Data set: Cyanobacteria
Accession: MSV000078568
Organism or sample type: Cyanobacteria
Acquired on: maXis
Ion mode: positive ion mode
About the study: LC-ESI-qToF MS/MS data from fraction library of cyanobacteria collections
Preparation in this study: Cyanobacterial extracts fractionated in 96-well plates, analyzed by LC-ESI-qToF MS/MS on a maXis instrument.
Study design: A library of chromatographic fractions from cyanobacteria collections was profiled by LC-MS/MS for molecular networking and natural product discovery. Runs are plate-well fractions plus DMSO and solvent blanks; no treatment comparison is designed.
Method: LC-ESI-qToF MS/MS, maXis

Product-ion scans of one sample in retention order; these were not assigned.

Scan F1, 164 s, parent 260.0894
(101.9506 4) | (171.0048 4) | (188.9885 4) | (212.0470 4) | (218.9419 4) | (218.9861 4) | (219.0973 18) | (222.1014 4) | (226.0280 3) | (228.0620 21) | (233.0841 4) | (234.9535 5) | (236.9467 5) | (260.0894 100)

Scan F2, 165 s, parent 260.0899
(119.9583 6) | (141.0333 6) | (179.9650 9) | (180.0993 10) | (202.0359 6) | (214.0457 7) | (215.1361 7) | (219.0976 12) | (220.0989 9) | (228.0620 65) | (229.0645 9) | (237.1062 8) | (248.0574 7) | (260.0904 100)

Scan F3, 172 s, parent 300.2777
(161.1011 6) | (162.9734 9) | (213.1021 8) | (219.0978 12) | (220.1041 18) | (223.0883 14) | (228.0405 6) | (232.1724 7) | (244.2181 7) | (258.0691 6) | (277.1645 6) | (298.2105 14) | (298.2389 16) | (300.2752 100)

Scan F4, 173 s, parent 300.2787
(105.0693 25) | (140.1401 18) | (165.1275 11) | (169.1227 21) | (191.0161 12) | (198.0585 11) | (223.1589 17) | (232.0645 13) | (232.1693 13) | (235.1714 15) | (261.1856 14) | (282.1831 15) | (298.2413 15) | (300.2782 100)

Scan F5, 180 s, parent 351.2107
(121.0859 8) | (137.0952 12) | (178.0222 8) | (191.0959 8) | (229.1359 8) | (248.1737 7) | (251.9820 8) | (266.1107 8) | (278.1364 8) | (319.1768 9) | (333.2371 8) | (335.1628 13) | (349.1985 23) | (351.2099 100)

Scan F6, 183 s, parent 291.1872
(105.0694 19) | (127.0038 8) | (134.1029 9) | (142.0870 8) | (142.1262 8) | (167.1134 8) | (208.0835 9) | (221.0823 19) | (234.1183 13) | (254.1346 9) | (263.2027 8) | (275.2014 16) | (289.1878 17) | (291.1861 100)

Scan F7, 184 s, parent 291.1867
(105.0686 24) | (109.0631 10) | (129.0125 9) | (131.0870 9) | (171.1220 9) | (173.1064 10) | (187.1298 15) | (191.1425 9) | (192.0626 10) | (192.1121 9) | (238.2722 9) | (273.1878 12) | (289.1420 13) | (291.1855 100)

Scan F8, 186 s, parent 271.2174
(105.0702 17) | (133.0701 6) | (149.0941 6) | (156.1803 6) | (187.1445 6) | (193.1220 6) | (201.1361 13) | (227.1966 6) | (244.1296 7) | (245.1943 8) | (251.0821 7) | (253.1321 7) | (262.1380 10) | (271.2162 100)

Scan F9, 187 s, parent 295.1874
(160.1326 7) | (182.0815 6) | (190.1095 6) | (191.0712 6) | (191.1015 6) | (217.1396 8) | (218.0791 5) | (222.0840 6) | (248.0828 6) | (262.1420 10) | (265.0857 5) | (293.1375 6) | (293.1928 25) | (295.1885 100)

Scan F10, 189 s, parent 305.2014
(105.0677 11) | (107.0543 8) | (109.0653 8) | (134.0662 9) | (147.0816 11) | (203.0133 8) | (211.2279 9) | (212.1226 8) | (213.1297 8) | (231.1407 14) | (257.1293 13) | (260.1637 9) | (286.0855 8) | (305.2006 100)

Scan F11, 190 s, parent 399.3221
(105.0708 3) | (189.0900 3) | (207.1766 4) | (210.1100 4) | (224.2010 9) | (308.2241 22) | (309.2290 6) | (323.1104 3) | (327.0834 3) | (340.2482 57) | (341.2519 17) | (347.0988 4) | (397.1946 5) | (399.3208 100)

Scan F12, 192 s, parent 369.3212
(97.1016 10) | (109.1028 10) | (113.0610 10) | (145.0947 10) | (151.1110 10) | (155.0806 12) | (195.1397 10) | (236.1996 17) | (277.2577 10) | (278.2484 34) | (291.1834 12) | (333.1225 10) | (367.2097 13) | (369.3219 100)

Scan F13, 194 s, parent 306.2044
(105.0717 3) | (109.0658 3) | (117.0704 3) | (169.0148 3) | (171.0443 3) | (188.1144 3) | (216.1625 3) | (233.1607 3) | (263.1686 4) | (286.1768 5) | (289.1914 3) | (304.1157 3) | (304.1934 7) | (306.2050 100)

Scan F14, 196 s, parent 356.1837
(130.0684 4) | (190.0795 4) | (193.0853 7) | (235.0941 5) | (244.1053 4) | (253.1906 4) | (261.0766 4) | (270.1620 4) | (274.1414 4) | (298.1440 13) | (335.1819 4) | (337.2365 4) | (354.2367 5) | (356.1831 100)

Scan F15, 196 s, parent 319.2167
(105.0867 38) | (107.0854 35) | (136.9765 36) | (147.9641 40) | (151.1062 36) | (180.9780 56) | (193.0848 100) | (217.1557 35) | (235.0945 74) | (237.0731 38) | (240.9839 85) | (264.1585 41) | (288.9714 38) | (317.2152 38)

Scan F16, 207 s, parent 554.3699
(160.1034 10) | (234.1308 10) | (236.1494 100) | (304.1793 12) | (318.1884 38) | (332.2034 13) | (426.2835 14) | (508.3314 10) | (509.3263 15) | (520.3617 23) | (521.3771 12) | (536.3595 65) | (537.3582 14) | (554.3648 61)

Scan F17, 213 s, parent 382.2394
(163.0751 2) | (183.1654 2) | (260.1285 2) | (260.1976 2) | (283.1644 2) | (288.2287 3) | (304.2195 2) | (318.2397 13) | (320.2445 2) | (336.0967 2) | (379.2450 8) | (380.2482 8) | (380.3022 2) | (382.2377 100)

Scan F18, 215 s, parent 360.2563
(90.9782 8) | (126.0928 8) | (151.0376 8) | (152.1108 7) | (162.1007 9) | (236.1986 8) | (264.2322 73) | (265.2339 25) | (282.3312 7) | (296.2562 15) | (328.0094 7) | (328.2303 100) | (329.2315 31) | (360.2573 16)

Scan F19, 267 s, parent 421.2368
(135.0428 11) | (141.0689 12) | (149.0967 14) | (202.0644 11) | (265.1353 12) | (303.1754 11) | (315.2174 12) | (344.1830 11) | (353.1093 16) | (379.2239 12) | (388.2516 12) | (389.2305 15) | (391.1469 12) | (421.2344 100)

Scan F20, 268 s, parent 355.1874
(162.9682 8) | (173.1300 7) | (251.1251 8) | (268.1174 8) | (271.1044 9) | (275.1584 12) | (288.9178 13) | (295.1612 7) | (307.2227 8) | (311.1209 9) | (335.1775 7) | (337.1411 9) | (353.2279 33) | (355.1858 100)

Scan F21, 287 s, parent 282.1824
(133.0654 8) | (137.0949 9) | (156.1379 7) | (164.0803 8) | (212.9144 8) | (217.0289 10) | (225.1222 8) | (234.9046 9) | (238.9453 11) | (239.2131 7) | (253.1234 8) | (261.9158 11) | (265.9154 10) | (282.1832 100)

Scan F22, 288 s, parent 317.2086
(145.0753 5) | (147.1153 5) | (229.1147 7) | (240.9836 6) | (242.1653 5) | (253.1585 5) | (255.2338 5) | (267.1342 5) | (276.9425 5) | (284.0960 6) | (299.1981 24) | (315.1567 5) | (315.2273 9) | (317.2090 100)

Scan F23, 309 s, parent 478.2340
(149.0602 3) | (232.1464 3) | (272.0459 4) | (328.8820 4) | (340.6694 3) | (367.1743 3) | (373.9826 3) | (412.9728 3) | (438.8135 3) | (454.3031 3) | (460.2095 3) | (461.1415 4) | (469.2591 3) | (478.2324 100)

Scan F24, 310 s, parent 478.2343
(182.0413 1) | (259.0768 1) | (268.8745 1) | (319.1131 1) | (337.9421 1) | (380.0812 1) | (411.7889 1) | (414.2684 1) | (417.8409 1) | (442.2519 1) | (445.5352 1) | (475.3279 1) | (476.3699 1) | (478.2343 100)

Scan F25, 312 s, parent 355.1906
(91.0522 5) | (135.1194 7) | (172.1207 6) | (173.0987 7) | (241.1381 6) | (261.1808 6) | (268.1364 8) | (290.0987 5) | (293.2053 5) | (313.2415 5) | (325.1797 26) | (326.1840 6) | (347.2246 6) | (355.1912 100)

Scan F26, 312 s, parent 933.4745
(478.2326 100) | (479.2360 24) | (480.2305 30) | (481.2347 10)

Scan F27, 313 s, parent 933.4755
(478.2330 100) | (479.2353 22) | (480.2299 32) | (481.2354 8)

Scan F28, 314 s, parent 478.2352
(478.2339 100)

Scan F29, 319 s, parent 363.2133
(207.0992 17) | (247.1280 11) | (257.0493 8) | (275.1210 8) | (317.2079 13) | (321.1109 8) | (333.2037 18) | (343.1798 9) | (347.1313 23) | (349.1666 13) | (360.2326 15) | (361.1992 16) | (361.2396 18) | (363.2142 100)

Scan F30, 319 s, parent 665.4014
(119.0144 10) | (197.0909 9) | (217.0815 24) | (229.0830 10) | (249.1029 9) | (269.1140 13) | (306.1182 9) | (309.1451 18) | (337.1764 14) | (338.1797 13) | (339.1626 15) | (355.1841 100) | (356.1945 13) | (650.3655 11)

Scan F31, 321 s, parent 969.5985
(229.0744 14) | (269.1056 13) | (291.1266 11) | (309.1344 18) | (331.1584 56) | (332.1601 18) | (349.1694 100) | (350.1700 16) | (367.1802 28) | (504.2672 11) | (543.3023 23) | (623.3536 13) | (641.3720 11) | (659.3912 11)

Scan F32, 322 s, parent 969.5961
(223.0630 11) | (253.1161 10) | (269.1056 11) | (291.1258 24) | (309.1390 13) | (331.1577 47) | (332.1576 15) | (349.1671 100) | (350.1676 22) | (355.1840 18) | (367.1784 25) | (475.2447 12) | (543.2955 18) | (641.3739 12)

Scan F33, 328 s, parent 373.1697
(121.0654 33) | (138.0917 8) | (147.1252 5) | (164.0705 17) | (222.8946 5) | (255.0434 6) | (269.1650 5) | (276.9529 5) | (281.0786 5) | (288.1700 7) | (332.8610 5) | (344.2582 100) | (345.2787 5) | (371.1669 7)

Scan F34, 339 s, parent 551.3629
(251.1305 5) | (263.1311 27) | (264.1349 6) | (269.1391 4) | (281.1417 38) | (282.1447 5) | (295.1574 51) | (296.1618 8) | (299.1509 8) | (313.1672 48) | (314.1670 12) | (331.1785 12) | (332.1801 5) | (551.3610 100)

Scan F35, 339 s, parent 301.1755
(117.0678 4) | (128.0654 4) | (155.0832 4) | (161.1311 8) | (183.1138 5) | (193.0567 4) | (213.0043 4) | (226.9264 4) | (241.2026 4) | (247.1332 4) | (258.2812 6) | (284.2130 4) | (299.2069 7) | (301.1750 100)

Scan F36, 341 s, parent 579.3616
(263.1315 14) | (279.1905 15) | (280.1982 14) | (281.2031 17) | (282.1465 15) | (301.1730 100) | (302.1257 14) | (313.1722 14) | (319.2271 15) | (321.1247 21) | (323.2209 16) | (562.3311 17) | (563.3654 14) | (579.3538 50)

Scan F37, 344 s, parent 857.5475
(291.1229 9) | (295.1568 14) | (301.1742 100) | (302.1780 15) | (303.1767 8) | (313.1672 20) | (331.1555 7) | (551.3589 19) | (552.3654 12) | (574.3430 7) | (579.3567 15) | (587.3613 12) | (601.2606 8) | (857.5432 46)

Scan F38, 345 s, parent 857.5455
(295.1536 12) | (301.1736 100) | (302.1795 10) | (313.1659 27) | (331.1605 12) | (479.2296 9) | (508.3095 10) | (533.0978 6) | (551.3610 9) | (552.3651 12) | (579.3580 10) | (588.3472 8) | (605.3663 10) | (857.5453 31)

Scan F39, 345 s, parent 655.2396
(279.1927 14) | (301.1708 25) | (509.2195 12) | (523.1933 15) | (533.2084 27) | (535.1882 18) | (539.2232 21) | (540.2338 25) | (551.2212 21) | (553.2072 13) | (554.2193 13) | (568.2329 22) | (569.2303 12) | (655.2378 100)

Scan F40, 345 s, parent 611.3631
(213.1243 11) | (214.1268 8) | (231.0996 14) | (232.1006 15) | (279.1933 100) | (280.1925 18) | (281.1365 9) | (301.1751 16) | (339.1917 21) | (355.1560 14) | (357.2046 51) | (358.2062 19) | (359.2071 9) | (611.3580 8)

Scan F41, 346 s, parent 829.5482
(119.0879 9) | (234.1275 9) | (301.1771 10) | (302.1847 11) | (408.2054 10) | (449.2557 10) | (479.2489 9) | (573.3436 100) | (573.4789 10) | (574.3438 36) | (575.3441 12) | (576.3496 11) | (579.3562 15) | (589.2573 9)

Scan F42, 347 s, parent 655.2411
(301.1764 6) | (357.2115 6) | (491.1962 8) | (510.2206 7) | (523.1923 11) | (539.2255 10) | (540.2278 11) | (550.2214 7) | (551.2226 9) | (553.2030 16) | (568.2291 22) | (569.2294 8) | (570.2321 7) | (655.2399 100)

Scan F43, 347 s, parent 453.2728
(165.0517 8) | (167.0713 9) | (218.0519 8) | (251.0942 7) | (264.1330 13) | (278.0923 8) | (281.1356 8) | (296.1838 10) | (334.1572 8) | (373.1599 11) | (378.2118 8) | (424.2181 13) | (451.2292 11) | (453.2728 100)

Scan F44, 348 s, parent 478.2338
(104.1154 12) | (133.0654 9) | (176.0305 10) | (184.0766 11) | (248.1262 10) | (249.1461 8) | (351.1367 10) | (362.8086 10) | (405.0266 9) | (426.9739 9) | (440.2941 11) | (475.9127 9) | (476.2242 9) | (478.2306 100)

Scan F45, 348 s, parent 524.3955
(140.0822 7) | (166.0610 8) | (184.0982 7) | (236.1507 49) | (237.1514 22) | (292.1630 7) | (325.1420 7) | (417.0510 8) | (448.1552 6) | (459.6803 9) | (461.2947 7) | (507.3936 7) | (522.3627 10) | (524.3923 100)

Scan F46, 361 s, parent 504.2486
(116.0686 5) | (148.1187 5) | (151.1326 6) | (190.0845 5) | (229.0692 5) | (267.0591 5) | (295.2281 5) | (313.1601 5) | (317.2130 5) | (400.3737 5) | (453.3441 5) | (483.2525 5) | (502.2522 5) | (504.2472 100)

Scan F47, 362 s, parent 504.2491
(149.0694 2) | (156.0679 2) | (191.0457 2) | (223.0689 2) | (229.1230 2) | (257.1252 2) | (279.1984 2) | (301.1738 2) | (318.0849 2) | (333.1747 3) | (368.2034 3) | (445.0250 3) | (502.4024 2) | (504.2473 100)

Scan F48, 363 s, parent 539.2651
(191.1860 11) | (199.1208 12) | (251.0404 9) | (299.2056 10) | (300.1393 10) | (334.1607 10) | (409.2454 9) | (435.2129 12) | (439.2316 13) | (468.2679 10) | (473.2279 10) | (509.2455 16) | (511.2716 18) | (539.2643 100)

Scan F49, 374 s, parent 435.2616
(93.0743 6) | (191.0267 5) | (195.0335 6) | (226.9504 5) | (235.0723 7) | (245.1148 8) | (287.7098 5) | (301.1830 5) | (361.2369 5) | (365.2033 6) | (367.1697 5) | (432.2289 40) | (433.2316 14) | (435.2613 100)

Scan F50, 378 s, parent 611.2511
(302.1855 5) | (303.1758 6) | (318.2034 6) | (452.2207 6) | (471.9754 6) | (478.2241 6) | (491.2035 6) | (494.9709 5) | (549.2062 5) | (551.2258 26) | (551.2978 6) | (552.2231 7) | (554.2504 5) | (611.2502 100)

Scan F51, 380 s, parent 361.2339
(158.9611 8) | (175.1046 13) | (190.0954 12) | (191.0657 8) | (201.9032 6) | (221.1109 12) | (231.0984 24) | (232.1020 13) | (236.1757 7) | (279.1914 8) | (301.2183 8) | (337.0972 6) | (359.2209 24) | (361.2333 100)

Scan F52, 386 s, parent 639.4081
(204.1093 10) | (204.2429 10) | (232.1475 11) | (276.0721 10) | (301.1686 17) | (333.2027 20) | (349.2116 10) | (381.2029 10) | (406.2136 10) | (426.2714 10) | (477.4993 11) | (531.5415 10) | (632.8609 13) | (639.4097 100)

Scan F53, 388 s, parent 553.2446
(409.2434 6) | (421.1999 5) | (451.1721 7) | (453.2242 11) | (465.1940 6) | (481.2563 7) | (507.2372 8) | (509.2605 7) | (525.2506 11) | (526.2462 8) | (551.2213 10) | (551.2526 8) | (551.3505 23) | (553.2444 100)

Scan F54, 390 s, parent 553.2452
(237.1531 2) | (407.1878 2) | (435.2157 2) | (453.2336 7) | (465.1906 5) | (466.2582 2) | (479.2029 2) | (488.7171 2) | (510.2563 2) | (525.2495 6) | (551.2208 2) | (551.2761 3) | (551.3552 22) | (553.2449 100)

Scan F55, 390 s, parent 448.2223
(152.0669 8) | (154.0960 7) | (165.0487 7) | (177.2268 8) | (217.1589 8) | (253.0738 9) | (314.9285 9) | (316.2296 7) | (339.7269 8) | (366.1806 8) | (367.2058 8) | (393.1878 9) | (408.3115 8) | (448.2206 100)

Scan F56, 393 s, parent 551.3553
(142.0566 4) | (184.1043 5) | (287.1476 4) | (288.0183 4) | (303.0236 5) | (307.0629 5) | (341.1589 5) | (434.2071 4) | (453.2298 10) | (463.2949 5) | (465.2477 7) | (479.2581 7) | (525.2438 6) | (551.3558 100)

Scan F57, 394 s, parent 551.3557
(127.0131 3) | (140.0756 4) | (178.1020 3) | (186.0863 3) | (199.0909 4) | (207.1778 4) | (226.9482 4) | (334.2679 10) | (336.2942 4) | (421.1961 3) | (465.2480 7) | (478.2442 3) | (522.3184 3) | (551.3557 100)

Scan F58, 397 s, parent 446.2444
(165.0533 5) | (168.0998 7) | (193.1594 7) | (219.0747 6) | (228.1156 7) | (232.9719 5) | (243.9464 5) | (317.1339 6) | (321.1353 6) | (334.2054 5) | (359.1750 8) | (429.7962 6) | (443.3344 10) | (446.2422 100)

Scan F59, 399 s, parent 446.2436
(93.0784 1) | (181.1266 1) | (199.1215 1) | (206.0989 2) | (247.1278 2) | (261.1395 1) | (287.1668 1) | (410.2431 1) | (411.9770 2) | (444.0614 1) | (444.2393 1) | (444.2860 1) | (444.3393 2) | (446.2432 100)

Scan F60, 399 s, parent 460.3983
(144.1061 17) | (151.0081 19) | (192.0573 17) | (253.1332 17) | (274.1443 15) | (293.1100 15) | (315.1910 17) | (352.1972 17) | (385.7084 21) | (420.0077 16) | (436.1990 14) | (439.2054 14) | (458.4997 14) | (460.3973 100)

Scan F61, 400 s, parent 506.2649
(209.9915 3) | (258.0843 2) | (262.1417 2) | (278.0897 2) | (289.1488 2) | (307.3097 2) | (355.1991 3) | (389.3952 2) | (434.2059 2) | (436.2801 2) | (456.2096 2) | (471.4948 2) | (504.3424 2) | (506.2638 100)

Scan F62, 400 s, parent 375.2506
(105.0710 13) | (109.1027 7) | (121.0683 8) | (145.0609 8) | (149.0237 7) | (151.1034 7) | (156.1406 8) | (180.1101 8) | (190.1478 9) | (201.0922 7) | (289.1546 8) | (307.1590 14) | (373.2899 8) | (375.2500 100)

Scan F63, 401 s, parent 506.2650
(155.0680 1) | (187.1898 1) | (223.0992 1) | (253.1015 1) | (253.1426 1) | (263.0770 1) | (289.0487 1) | (307.2120 1) | (333.1510 1) | (382.6692 1) | (475.7004 1) | (485.4650 1) | (504.2455 3) | (506.2640 100)

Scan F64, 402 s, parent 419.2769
(152.0419 6) | (156.0386 5) | (169.1102 7) | (171.0622 5) | (274.8894 5) | (305.1711 5) | (326.8924 6) | (338.2416 5) | (345.1434 7) | (359.8731 6) | (370.8022 5) | (416.7222 6) | (416.7547 6) | (419.2755 100)

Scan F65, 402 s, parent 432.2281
(100.9995 8) | (158.9610 7) | (188.1059 8) | (207.0972 7) | (243.1263 7) | (310.1738 11) | (334.2708 8) | (347.1504 8) | (383.2769 8) | (390.3108 8) | (418.2757 10) | (429.3198 11) | (429.9735 12) | (432.2269 100)

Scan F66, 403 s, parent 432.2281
(105.0722 10) | (133.1047 10) | (166.9638 9) | (187.1124 9) | (194.0734 12) | (200.9541 13) | (201.1262 11) | (226.9525 9) | (331.2238 10) | (360.8822 10) | (429.3225 15) | (430.2628 10) | (430.3112 11) | (432.2265 100)

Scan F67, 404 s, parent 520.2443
(133.0978 3) | (147.0454 3) | (214.1304 3) | (264.1791 3) | (271.0882 4) | (279.1895 3) | (299.1516 4) | (355.0605 4) | (361.1809 3) | (455.1647 3) | (477.2126 3) | (494.2047 3) | (504.2995 4) | (520.2440 100)

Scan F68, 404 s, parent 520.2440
(136.0787 1) | (165.0585 1) | (173.0936 1) | (183.0200 1) | (214.9175 1) | (254.0906 1) | (381.2343 1) | (393.6922 1) | (436.1826 1) | (443.9190 1) | (454.3329 1) | (497.2358 1) | (517.3741 2) | (520.2438 100)

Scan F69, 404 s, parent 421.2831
(70.9131 5) | (168.0535 5) | (177.1072 5) | (179.0673 6) | (188.9177 5) | (239.1520 5) | (324.2332 8) | (385.2397 6) | (389.2620 5) | (410.2231 7) | (419.2169 10) | (419.2766 35) | (419.3270 6) | (421.2828 100)

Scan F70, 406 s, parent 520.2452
(520.2443 100)

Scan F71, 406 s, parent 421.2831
(119.0834 3) | (147.0475 3) | (167.0663 4) | (183.0168 3) | (261.1497 3) | (324.2238 3) | (337.1549 3) | (359.0764 3) | (362.1794 4) | (384.0443 3) | (391.1679 4) | (418.7474 4) | (419.2757 8) | (421.2807 100)

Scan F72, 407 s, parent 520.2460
(518.2355 1) | (520.2444 100)

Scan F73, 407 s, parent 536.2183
(158.9608 7) | (182.9254 7) | (226.2135 9) | (226.9655 7) | (251.0693 7) | (278.1325 6) | (357.1143 6) | (395.1222 6) | (421.1866 7) | (427.0644 7) | (467.7462 10) | (478.2297 7) | (499.6521 7) | (536.2142 100)

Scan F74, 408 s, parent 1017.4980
(520.2424 100) | (521.2454 30) | (522.2411 31) | (523.2419 10)

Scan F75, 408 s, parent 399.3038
(63.9735 6) | (144.0797 24) | (145.0844 10) | (161.1078 6) | (232.0854 8) | (251.2175 6) | (277.1906 7) | (289.1127 6) | (311.2505 6) | (366.7505 7) | (367.2726 20) | (368.2779 9) | (378.9326 6) | (399.3061 100)

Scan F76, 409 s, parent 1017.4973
(520.2443 100) | (521.2477 36) | (522.2415 36) | (523.2446 8)

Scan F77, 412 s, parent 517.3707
(189.1230 10) | (214.9147 10) | (220.1810 14) | (236.2095 13) | (241.0735 11) | (243.9249 10) | (265.9615 19) | (337.1120 10) | (340.2987 12) | (378.4571 10) | (388.7166 12) | (492.4456 11) | (514.4153 10) | (517.3683 100)

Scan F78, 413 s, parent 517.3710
(191.0298 16) | (217.9273 14) | (233.9267 14) | (236.1603 14) | (317.2381 15) | (320.1694 13) | (401.2268 17) | (449.1843 14) | (468.7976 15) | (471.3478 14) | (478.0257 17) | (479.2405 20) | (496.2151 13) | (517.3701 100)

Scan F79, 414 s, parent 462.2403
(111.0425 7) | (128.0423 7) | (150.0995 7) | (180.0994 7) | (184.1281 7) | (273.1795 6) | (307.1492 8) | (326.9176 6) | (345.1952 7) | (408.7407 6) | (416.2065 8) | (460.1972 8) | (460.2660 15) | (462.2357 100)

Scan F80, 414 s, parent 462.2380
(198.0878 2) | (253.0917 2) | (283.1739 4) | (292.1685 2) | (295.1576 3) | (374.2076 2) | (374.8600 2) | (377.1216 2) | (421.1050 2) | (428.7565 2) | (439.2548 2) | (460.2003 3) | (460.2631 3) | (462.2382 100)

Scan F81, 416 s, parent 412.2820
(68.9590 9) | (159.0864 6) | (266.1168 6) | (275.1203 6) | (275.1467 5) | (282.9229 7) | (293.0415 6) | (311.2551 6) | (331.1703 6) | (337.2064 6) | (367.1815 6) | (383.2766 6) | (390.9006 5) | (412.2816 100)

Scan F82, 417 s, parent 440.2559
(149.0576 24) | (157.0470 23) | (157.0745 26) | (166.0827 23) | (250.9465 25) | (292.1292 26) | (297.2163 26) | (384.7002 24) | (387.1478 24) | (408.0365 24) | (408.2280 100) | (408.2858 24) | (410.2273 40) | (419.1755 23)

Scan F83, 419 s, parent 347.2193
(145.1072 7) | (209.1162 11) | (219.1347 10) | (221.1157 35) | (223.1306 11) | (235.1310 12) | (260.1752 100) | (261.1796 15) | (270.3117 6) | (292.1660 11) | (302.8857 6) | (343.2265 6) | (345.2382 8) | (347.2177 29)

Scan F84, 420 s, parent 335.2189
(179.0661 16) | (179.1024 16) | (207.1004 17) | (223.1292 18) | (234.1587 100) | (235.1315 66) | (236.1380 20) | (275.1607 71) | (277.2216 16) | (318.2218 16) | (332.3282 27) | (333.2060 28) | (333.3330 30) | (335.2202 97)

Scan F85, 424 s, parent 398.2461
(159.0892 14) | (161.1139 14) | (189.1284 17) | (228.1129 16) | (305.1716 16) | (337.8871 13) | (339.2642 16) | (355.7023 13) | (364.2466 13) | (365.2702 16) | (367.2852 15) | (380.2946 14) | (383.1878 15) | (398.2463 100)

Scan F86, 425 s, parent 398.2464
(119.0859 22) | (122.1109 18) | (144.0800 21) | (159.0929 21) | (205.0205 23) | (219.1427 19) | (281.1452 18) | (301.0862 21) | (315.0834 27) | (358.7267 24) | (366.2104 19) | (375.1693 19) | (388.8068 22) | (398.2416 100)

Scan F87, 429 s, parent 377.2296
(107.0842 5) | (194.0871 6) | (195.1172 6) | (213.0860 5) | (223.0696 4) | (279.8748 5) | (291.1029 5) | (299.1957 6) | (309.9601 7) | (323.0749 5) | (335.1849 5) | (372.2448 5) | (375.1850 6) | (377.2286 100)

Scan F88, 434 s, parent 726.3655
(345.2397 27) | (346.2471 9) | (348.2902 22) | (405.2499 15) | (506.2691 9) | (546.2717 12) | (547.2675 26) | (579.2965 46) | (580.2987 15) | (605.2726 10) | (606.2841 8) | (639.3233 12) | (640.3182 11) | (726.3619 100)

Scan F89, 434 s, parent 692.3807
(345.2389 20) | (348.2863 7) | (369.2354 5) | (382.2711 8) | (505.2692 6) | (546.2582 9) | (547.2727 9) | (573.2469 7) | (579.2949 27) | (580.3020 12) | (605.2795 7) | (605.3284 9) | (606.3427 7) | (692.3807 100)

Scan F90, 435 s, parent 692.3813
(371.2273 7) | (487.2511 6) | (506.2646 7) | (546.2595 9) | (547.2692 18) | (573.2467 15) | (578.2884 10) | (579.2921 42) | (580.3018 16) | (605.2761 15) | (605.3302 17) | (606.2880 11) | (606.3401 11) | (692.3798 100)

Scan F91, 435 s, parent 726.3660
(345.2373 29) | (348.2845 16) | (382.2705 16) | (491.2450 18) | (546.2610 18) | (547.2709 25) | (548.2766 13) | (573.2463 14) | (574.2610 13) | (579.2939 76) | (580.2987 23) | (605.2724 19) | (639.3222 17) | (726.3635 100)
